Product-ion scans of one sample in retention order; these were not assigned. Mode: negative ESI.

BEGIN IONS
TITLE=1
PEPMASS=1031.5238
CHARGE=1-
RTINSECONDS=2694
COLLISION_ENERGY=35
731.446 73
937.643 181
967.507 999
1001.476 232
1013.529 66
END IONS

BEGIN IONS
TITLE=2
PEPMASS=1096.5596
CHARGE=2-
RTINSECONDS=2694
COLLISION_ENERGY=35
894.365 75
1079.789 46
1732.710 50
1852.739 41
1951.302 999
1970.378 60
END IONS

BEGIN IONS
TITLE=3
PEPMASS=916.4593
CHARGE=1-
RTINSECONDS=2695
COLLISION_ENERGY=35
616.341 166
886.477 999
898.461 143
END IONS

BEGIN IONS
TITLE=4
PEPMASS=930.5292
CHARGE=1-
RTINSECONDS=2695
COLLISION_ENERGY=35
420.316 56
630.495 376
843.539 347
868.630 80
900.571 999
912.642 191
END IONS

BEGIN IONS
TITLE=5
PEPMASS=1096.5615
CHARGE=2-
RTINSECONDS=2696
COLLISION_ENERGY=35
662.518 313
901.409 166
1010.831 401
1018.028 672
1053.109 130
1078.060 999
1127.556 225
1953.857 330
1964.410 192
1985.054 182
END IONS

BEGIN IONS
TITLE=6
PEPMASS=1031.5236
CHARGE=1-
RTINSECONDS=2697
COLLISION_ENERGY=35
638.489 46
731.425 69
937.576 150
967.587 999
1001.472 241
1013.463 59
END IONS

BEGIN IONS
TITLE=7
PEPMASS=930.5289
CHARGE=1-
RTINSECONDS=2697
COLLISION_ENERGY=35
420.316 44
630.487 352
843.638 348
868.598 73
900.556 999
912.495 228
END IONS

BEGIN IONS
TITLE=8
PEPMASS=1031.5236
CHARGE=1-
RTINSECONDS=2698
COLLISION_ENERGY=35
638.477 59
731.432 74
937.612 121
938.620 126
967.587 999
968.548 730
1001.543 218
1002.632 163
1013.543 70
1014.545 55
END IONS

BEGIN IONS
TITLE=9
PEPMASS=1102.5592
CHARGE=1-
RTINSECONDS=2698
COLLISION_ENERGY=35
725.427 65
772.442 109
1015.584 144
1042.658 154
1054.598 50
1072.585 999
1084.589 236
END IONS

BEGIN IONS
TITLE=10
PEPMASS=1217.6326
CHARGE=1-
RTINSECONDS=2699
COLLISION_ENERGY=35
799.459 73
946.580 117
962.547 146
1026.475 328
1135.576 272
1153.576 307
1199.605 999
1200.661 54
END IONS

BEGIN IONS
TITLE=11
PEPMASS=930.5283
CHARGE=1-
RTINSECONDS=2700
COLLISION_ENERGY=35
420.272 41
630.527 360
843.606 336
868.605 61
900.575 999
912.521 213
END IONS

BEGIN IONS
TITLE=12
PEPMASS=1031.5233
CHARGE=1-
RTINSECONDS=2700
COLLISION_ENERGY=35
638.471 48
731.425 72
937.568 149
938.660 91
967.546 999
968.562 535
1001.533 211
1002.620 124
1013.534 65
END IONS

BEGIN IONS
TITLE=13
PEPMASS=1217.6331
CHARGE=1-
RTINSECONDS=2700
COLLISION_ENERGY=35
799.644 90
946.540 116
962.616 134
1026.573 340
1044.637 41
1135.579 270
1153.670 273
1199.533 999
1200.515 67
END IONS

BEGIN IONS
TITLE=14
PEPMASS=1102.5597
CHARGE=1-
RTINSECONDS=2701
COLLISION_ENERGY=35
725.561 45
772.489 101
1015.534 169
1042.596 148
1054.718 65
1072.539 999
1084.555 229
END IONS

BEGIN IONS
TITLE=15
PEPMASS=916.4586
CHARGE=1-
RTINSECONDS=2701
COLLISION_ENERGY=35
599.370 44
616.366 224
617.438 117
638.553 45
886.526 999
887.516 767
898.484 112
899.521 135
END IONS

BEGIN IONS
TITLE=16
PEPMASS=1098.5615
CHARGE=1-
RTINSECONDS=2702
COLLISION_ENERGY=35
477.464 69
607.431 70
721.545 117
869.496 139
877.590 103
965.653 109
983.535 999
1080.540 320
END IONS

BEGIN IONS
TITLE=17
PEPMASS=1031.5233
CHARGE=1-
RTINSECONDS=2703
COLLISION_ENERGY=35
638.485 57
731.420 71
732.428 52
937.596 130
938.672 165
967.564 902
968.551 999
1001.519 208
1002.552 204
1014.525 74
END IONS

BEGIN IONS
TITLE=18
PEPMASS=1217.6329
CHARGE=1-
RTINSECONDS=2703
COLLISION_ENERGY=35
799.636 81
946.455 146
962.515 134
1026.547 323
1135.613 285
1153.551 297
1199.584 999
1200.583 51
END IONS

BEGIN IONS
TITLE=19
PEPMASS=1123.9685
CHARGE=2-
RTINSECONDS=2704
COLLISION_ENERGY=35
830.435 290
919.254 253
1050.666 551
1059.470 402
1060.159 236
1093.258 772
1099.961 217
1102.202 999
1106.307 964
1109.207 221
END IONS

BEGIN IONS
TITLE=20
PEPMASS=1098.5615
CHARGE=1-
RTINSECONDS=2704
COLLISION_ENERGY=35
607.501 75
721.455 142
869.471 131
870.565 65
877.522 102
965.564 120
983.512 999
984.564 520
1080.465 373
1081.492 191
END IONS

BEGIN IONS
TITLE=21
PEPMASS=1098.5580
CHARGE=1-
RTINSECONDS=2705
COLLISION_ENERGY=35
477.421 64
607.382 81
721.388 127
756.490 41
869.429 134
877.475 120
965.498 134
983.520 999
1080.553 349
END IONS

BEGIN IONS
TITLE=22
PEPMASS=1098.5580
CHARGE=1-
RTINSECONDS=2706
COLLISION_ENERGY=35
607.431 77
721.454 140
869.483 118
877.572 92
965.548 113
966.684 76
983.527 999
984.544 536
1080.479 359
1081.488 234
END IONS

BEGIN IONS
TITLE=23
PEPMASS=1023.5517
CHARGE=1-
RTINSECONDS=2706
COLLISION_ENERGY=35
408.392 155
555.401 84
651.318 42
779.576 61
894.517 999
979.640 60
1005.490 105
END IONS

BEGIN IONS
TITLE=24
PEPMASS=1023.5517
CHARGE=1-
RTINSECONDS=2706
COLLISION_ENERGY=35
390.450 41
408.350 211
555.467 74
651.274 40
779.436 67
894.549 999
895.607 458
979.601 52
1005.470 134
1006.500 79
END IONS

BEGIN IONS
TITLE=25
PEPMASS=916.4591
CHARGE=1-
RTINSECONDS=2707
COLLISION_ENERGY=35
616.360 210
617.467 117
638.428 47
886.518 999
887.504 604
898.486 149
899.464 116
END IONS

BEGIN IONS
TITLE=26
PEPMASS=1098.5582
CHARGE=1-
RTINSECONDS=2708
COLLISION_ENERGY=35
477.442 77
607.369 75
721.537 130
756.448 42
836.595 42
869.510 130
877.565 127
965.513 134
983.505 999
1080.470 322
END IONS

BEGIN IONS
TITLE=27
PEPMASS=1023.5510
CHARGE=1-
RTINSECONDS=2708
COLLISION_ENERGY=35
408.362 138
555.441 95
779.563 56
894.512 999
979.677 49
1005.534 109
END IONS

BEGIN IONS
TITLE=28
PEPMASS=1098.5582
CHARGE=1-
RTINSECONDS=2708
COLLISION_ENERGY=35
607.389 78
721.438 130
869.479 135
877.510 131
965.572 117
966.532 73
983.555 999
984.513 553
1080.476 367
1081.465 207
END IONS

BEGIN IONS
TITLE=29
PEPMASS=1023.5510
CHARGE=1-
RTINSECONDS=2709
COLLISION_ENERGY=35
408.339 215
409.346 48
555.436 84
779.359 59
894.544 999
895.522 600
979.644 64
980.639 42
1005.527 121
1006.469 91
END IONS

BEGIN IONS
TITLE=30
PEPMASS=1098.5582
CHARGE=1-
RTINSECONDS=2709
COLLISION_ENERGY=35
722.530 137
870.518 129
878.538 109
966.559 165
967.585 59
984.025 409
984.679 999
985.562 382
1081.461 485
1082.570 152
END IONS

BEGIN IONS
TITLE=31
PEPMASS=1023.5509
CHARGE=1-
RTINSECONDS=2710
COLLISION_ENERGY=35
408.310 165
555.431 83
651.327 43
779.436 58
894.626 999
979.690 62
1005.493 121
END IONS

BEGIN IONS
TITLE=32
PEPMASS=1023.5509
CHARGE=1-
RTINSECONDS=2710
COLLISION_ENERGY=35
390.374 47
408.357 183
555.428 92
651.305 54
779.464 61
894.578 999
895.626 466
979.646 50
1005.501 131
1006.487 80
END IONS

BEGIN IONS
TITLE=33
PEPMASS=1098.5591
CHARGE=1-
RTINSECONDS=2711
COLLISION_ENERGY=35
607.418 49
722.548 94
870.402 91
878.550 108
966.554 77
967.608 50
984.416 999
985.535 414
1081.477 367
1082.526 173
END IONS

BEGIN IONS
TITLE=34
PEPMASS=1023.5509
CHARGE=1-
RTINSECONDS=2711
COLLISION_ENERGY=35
408.323 132
409.392 131
556.430 75
780.501 68
894.750 190
895.575 999
896.534 428
980.579 54
1006.458 137
1007.540 62
END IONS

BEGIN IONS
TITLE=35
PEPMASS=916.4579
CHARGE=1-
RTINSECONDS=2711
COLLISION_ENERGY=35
616.403 183
617.426 103
638.469 44
886.516 999
887.493 597
898.513 145
899.554 104
END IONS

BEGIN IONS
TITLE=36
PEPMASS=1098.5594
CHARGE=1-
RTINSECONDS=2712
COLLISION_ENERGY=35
608.494 50
722.536 91
870.541 76
878.489 63
966.549 82
984.454 999
985.612 251
1081.485 347
1082.569 95
END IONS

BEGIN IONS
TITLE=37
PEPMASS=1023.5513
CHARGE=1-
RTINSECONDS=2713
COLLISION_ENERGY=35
408.384 132
409.353 94
555.394 46
556.491 56
780.469 47
894.600 130
895.591 999
896.608 357
980.626 48
1006.484 162
END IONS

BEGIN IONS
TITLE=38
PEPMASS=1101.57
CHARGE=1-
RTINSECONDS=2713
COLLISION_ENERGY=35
722.559 67
723.616 67
871.474 110
879.544 88
967.592 95
984.676 218
985.577 999
986.541 273
1082.520 405
1083.623 95
END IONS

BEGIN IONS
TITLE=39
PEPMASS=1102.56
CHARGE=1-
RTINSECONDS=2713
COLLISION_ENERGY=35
772.459 104
880.542 81
985.689 306
986.548 660
987.633 126
1015.598 170
1042.530 202
1072.533 999
1083.530 412
1084.632 290
END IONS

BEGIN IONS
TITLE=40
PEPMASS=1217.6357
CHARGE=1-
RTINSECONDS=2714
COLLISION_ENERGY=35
946.648 134
962.539 105
1026.491 246
1027.526 137
1135.604 239
1136.639 138
1153.596 241
1154.629 132
1199.575 999
1200.629 561
END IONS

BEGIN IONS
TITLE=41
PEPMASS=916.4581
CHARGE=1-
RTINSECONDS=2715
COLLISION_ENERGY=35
616.426 165
638.409 42
886.478 999
898.494 156
END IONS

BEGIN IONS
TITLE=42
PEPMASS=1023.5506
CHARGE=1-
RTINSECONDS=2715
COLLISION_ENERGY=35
408.360 173
409.400 146
555.501 57
556.504 101
894.689 157
895.580 883
896.620 999
981.563 112
1006.459 132
1007.601 186
END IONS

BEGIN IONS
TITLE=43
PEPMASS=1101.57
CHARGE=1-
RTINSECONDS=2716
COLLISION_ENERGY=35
722.453 71
723.556 84
871.464 140
879.653 73
967.450 134
984.564 165
985.557 999
986.598 346
1082.542 421
1083.534 172
END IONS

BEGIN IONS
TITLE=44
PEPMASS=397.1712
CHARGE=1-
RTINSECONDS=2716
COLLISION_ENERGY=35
351.094 999
END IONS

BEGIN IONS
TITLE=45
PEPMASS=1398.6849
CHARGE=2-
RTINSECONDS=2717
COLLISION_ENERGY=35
491.395 705
1056.518 565
1157.880 331
1362.061 999
1812.190 264
1952.828 554
1968.612 685
1984.467 260
END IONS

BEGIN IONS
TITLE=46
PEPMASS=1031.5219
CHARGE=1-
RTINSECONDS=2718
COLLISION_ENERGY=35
638.404 44
731.449 67
937.634 159
949.511 43
967.568 999
1001.523 217
1013.580 76
END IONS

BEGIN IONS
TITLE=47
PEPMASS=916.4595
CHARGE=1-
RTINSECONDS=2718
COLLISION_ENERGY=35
616.372 154
886.509 999
898.512 157
END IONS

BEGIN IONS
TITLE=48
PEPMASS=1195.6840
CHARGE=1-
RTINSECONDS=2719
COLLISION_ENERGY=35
609.394 282
838.402 776
953.932 452
1033.989 197
1131.914 784
1134.835 462
1164.769 547
1176.792 999
1177.925 155
END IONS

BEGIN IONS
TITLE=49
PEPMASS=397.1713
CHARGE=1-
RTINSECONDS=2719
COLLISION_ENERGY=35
253.098 44
351.103 999
END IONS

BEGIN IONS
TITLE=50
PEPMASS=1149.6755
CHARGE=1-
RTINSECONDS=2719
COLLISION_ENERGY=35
439.405 166
683.600 169
740.572 270
805.490 176
823.543 744
896.563 113
1032.548 145
1107.620 507
1131.781 120
1132.721 999
END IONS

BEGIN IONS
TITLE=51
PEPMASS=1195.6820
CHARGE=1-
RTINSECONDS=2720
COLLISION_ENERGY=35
524.906 234
1128.319 603
1142.011 999
1165.760 554
END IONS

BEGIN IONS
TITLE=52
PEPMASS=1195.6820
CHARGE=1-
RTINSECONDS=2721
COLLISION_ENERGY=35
747.447 932
941.477 641
1000.607 459
1088.791 999
1134.510 524
1143.056 275
1147.604 684
END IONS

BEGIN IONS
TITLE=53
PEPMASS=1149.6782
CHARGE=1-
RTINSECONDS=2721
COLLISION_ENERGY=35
439.391 136
579.509 76
683.561 169
740.581 216
805.496 155
823.492 635
896.671 78
1032.656 106
1107.731 478
1132.524 999
END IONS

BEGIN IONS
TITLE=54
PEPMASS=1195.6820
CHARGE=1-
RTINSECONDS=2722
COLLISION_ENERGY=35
813.029 94
1077.668 153
1080.273 362
1179.429 999
END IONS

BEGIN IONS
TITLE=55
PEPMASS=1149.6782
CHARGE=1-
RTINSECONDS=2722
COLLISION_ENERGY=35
439.489 220
683.501 256
740.542 374
823.573 999
824.538 503
1107.639 628
1108.684 447
1132.118 357
1132.796 893
1133.700 729
END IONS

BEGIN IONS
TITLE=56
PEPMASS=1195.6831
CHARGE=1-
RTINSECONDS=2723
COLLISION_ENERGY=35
783.296 341
791.695 749
1040.456 655
1056.991 316
1080.664 999
1165.811 846
1176.113 702
END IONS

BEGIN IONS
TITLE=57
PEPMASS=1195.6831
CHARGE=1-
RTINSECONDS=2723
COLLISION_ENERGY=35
1021.561 999
1165.339 253
1178.428 153
END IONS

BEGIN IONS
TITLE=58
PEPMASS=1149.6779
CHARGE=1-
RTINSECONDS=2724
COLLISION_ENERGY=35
439.421 169
683.536 179
740.524 217
805.557 144
823.501 691
896.605 104
1032.745 135
1107.635 537
1131.752 136
1132.652 999
END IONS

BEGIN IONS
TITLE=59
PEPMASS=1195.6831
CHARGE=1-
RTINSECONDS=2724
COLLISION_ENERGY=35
779.422 999
1180.819 850
END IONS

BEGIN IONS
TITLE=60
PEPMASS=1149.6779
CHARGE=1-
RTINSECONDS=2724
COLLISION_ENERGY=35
439.393 227
683.490 236
740.566 374
823.502 999
824.543 461
1107.698 634
1108.692 364
1132.118 380
1132.719 919
1133.741 852
END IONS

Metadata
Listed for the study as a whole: food metagenome, blank sample
Mass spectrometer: LTQ-FT (Thermo Fisher Scientific)
Sample: food: Yogurt; organism: food metagenome
Title: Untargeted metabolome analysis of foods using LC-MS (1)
